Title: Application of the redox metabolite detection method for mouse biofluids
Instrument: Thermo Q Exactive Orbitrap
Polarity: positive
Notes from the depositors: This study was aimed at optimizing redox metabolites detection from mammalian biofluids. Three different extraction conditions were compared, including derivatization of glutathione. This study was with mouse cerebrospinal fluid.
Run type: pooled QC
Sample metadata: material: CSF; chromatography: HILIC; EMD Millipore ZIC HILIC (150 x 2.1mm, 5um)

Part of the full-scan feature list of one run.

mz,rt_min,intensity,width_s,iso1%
166.042,2.27,1.5e5,18,-
144.927,2.27,1.4e5,23,-
207.057,2.30,4.1e6,15,13
394.134,2.30,1.5e5,18,-
224.083,2.32,2.2e7,11,13
388.253,2.32,2.8e5,9,-
206.073,2.32,1.7e5,11,-
222.068,2.32,1.5e5,11,-
254.094,2.35,2.2e6,18,15
230.066,2.35,5.8e5,9,-
344.227,2.35,4.7e5,8,-
251.084,2.35,3.2e5,11,-
212.164,2.35,1.6e5,9,-
372.259,2.35,1.6e5,5,-
193.143,2.35,1.5e5,18,-
354.139,2.35,1.2e5,9,-
135.101,2.37,2.8e6,9,9
218.066,2.37,5.4e5,11,-
281.134,2.37,3.1e5,9,-
152.128,2.37,2.7e5,9,-
156.138,2.37,2.7e5,11,-
89.060,2.37,2.4e5,11,-
117.091,2.37,1.8e5,11,-
73.065,2.37,1.7e5,11,-
300.201,2.42,3.6e5,8,-
283.175,2.42,1.7e5,9,-
325.970,2.42,1.4e5,6,-
328.233,2.42,1.2e5,8,-
74.096,2.45,2.2e7,27,-
192.159,2.45,4.3e6,8,9
239.148,2.45,1.2e6,8,11
235.099,2.45,1.0e6,11,11
238.083,2.45,9.8e5,8,9
222.097,2.45,4.4e5,8,-
350.108,2.45,3.2e5,6,-
325.103,2.45,2.9e5,8,21
149.071,2.45,2.7e5,8,-
535.023,2.45,2.0e5,8,-
185.056,2.45,1.8e5,8,-
343.113,2.45,1.7e5,9,-
198.149,2.45,1.5e5,5,-
174.149,2.45,1.3e5,17,-
239.066,2.47,6.1e6,6,9
283.030,2.47,5.8e5,8,11
284.206,2.47,4.9e5,6,-
284.196,2.47,3.2e5,17,12
242.066,2.47,3.1e5,8,-
256.175,2.47,3.0e5,6,-
223.052,2.47,2.1e5,18,-
211.045,2.47,2.1e5,9,-
195.076,2.47,2.0e5,6,-
265.110,2.47,1.6e5,9,-
244.081,2.47,1.6e5,11,-
211.180,2.50,1.4e5,90,-
242.093,2.52,2.2e5,17,-
177.046,2.55,1.4e5,17,-
295.120,2.55,1.2e5,15,-
240.078,2.57,1.0e7,17,12
195.123,2.57,2.6e6,15,9
195.057,2.57,4.2e5,15,15
205.041,2.57,1.5e5,14,-
221.110,2.60,1.0e7,18,12
237.105,2.60,3.3e5,18,-
212.149,2.60,1.5e5,15,-
114.091,2.62,9.8e5,359,-
427.959,2.62,1.6e5,15,-
141.066,2.67,3.3e5,14,-
199.071,2.67,2.3e5,14,-
181.026,2.67,1.7e5,12,-
167.081,2.70,8.0e5,14,10
229.032,2.70,2.0e5,17,-
251.094,2.72,5.7e5,17,14
169.097,2.72,2.1e5,15,-
281.222,2.72,1.5e5,17,-
514.931,2.75,1.9e5,35,19
74.096,2.80,1.6e7,6,-
268.960,2.80,6.6e5,42,-
127.050,2.83,2.3e6,12,6
257.077,2.83,2.9e5,20,13
95.024,2.83,1.7e5,11,-
196.154,2.85,1.9e5,14,-
113.035,2.85,1.4e5,12,-
151.097,2.88,2.3e6,14,7
168.123,2.88,5.9e5,14,6
170.045,2.88,4.9e5,15,7
125.071,2.88,1.9e5,32,-
74.096,2.90,1.6e7,24,-
171.076,2.90,4.5e5,14,7
188.055,2.90,3.1e5,17,-
251.123,2.90,2.6e5,18,-
155.118,2.90,1.2e5,15,-
267.206,2.93,1.2e5,21,-
206.066,3.00,1.3e5,14,-
144.982,3.08,9.9e5,23,6
157.061,3.10,4.4e5,14,-
102.055,3.10,2.8e5,14,-
166.097,3.10,1.9e5,18,-
208.154,3.10,1.2e5,18,-
159.040,3.10,1.2e5,17,-
74.096,3.13,1.2e7,6,-
